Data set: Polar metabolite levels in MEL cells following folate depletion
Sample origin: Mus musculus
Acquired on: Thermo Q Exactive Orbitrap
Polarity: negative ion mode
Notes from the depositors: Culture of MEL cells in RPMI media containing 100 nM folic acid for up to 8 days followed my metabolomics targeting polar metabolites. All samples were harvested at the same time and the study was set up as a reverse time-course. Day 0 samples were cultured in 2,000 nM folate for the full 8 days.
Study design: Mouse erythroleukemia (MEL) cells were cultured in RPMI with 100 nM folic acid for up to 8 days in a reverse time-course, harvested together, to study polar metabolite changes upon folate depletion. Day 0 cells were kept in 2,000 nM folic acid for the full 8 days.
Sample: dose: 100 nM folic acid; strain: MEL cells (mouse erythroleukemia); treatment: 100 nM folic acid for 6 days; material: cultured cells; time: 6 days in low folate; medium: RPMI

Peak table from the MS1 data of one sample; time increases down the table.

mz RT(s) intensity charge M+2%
101.025 1039 2.8e5 - -
117.020 1039 2.2e5 - -
120.973 1039 2.2e5 - -
105.020 1039 1.6e5 - -
330.923 1039 2.4e4 - -
96.970 1045 2.8e5 - -
96.978 1046 1.1e5 - -
96.970 1049 3.1e5 - -
134.048 1049 4.6e4 - -
105.020 1054 1.7e5 - -
135.030 1054 1.6e5 - -
116.960 1054 1.2e5 - -
125.900 1058 2.4e4 - -
118.919 1060 3.6e4 - -
182.029 1060 2.5e4 - -
128.036 1061 5.0e5 - -
116.929 1061 4.5e5 - -
101.025 1061 2.9e5 - -
117.020 1061 2.3e5 - -
105.020 1061 1.7e5 - -
96.978 1061 1.0e5 - -
154.948 1061 7.0e4 - -
332.898 1061 4.9e4 - -
314.887 1064 1.1e5 - -
96.978 1066 1.1e5 - -
251.948 1066 2.8e4 - -
120.973 1067 2.4e5 - -
336.869 1069 4.3e4 - -
101.025 1072 2.8e5 - -
329.926 1073 4.1e4 - -
144.976 1081 1.3e5 - -
254.920 1081 1.2e5 - -
354.880 1081 7.3e4 - -
125.901 1081 2.6e4 - -
96.970 1082 3.0e5 - -
110.025 1082 2.7e5 - -
250.948 1082 2.2e5 - -
172.971 1084 3.3e5 - -
116.960 1085 1.1e5 - -
116.929 1088 4.2e5 - -
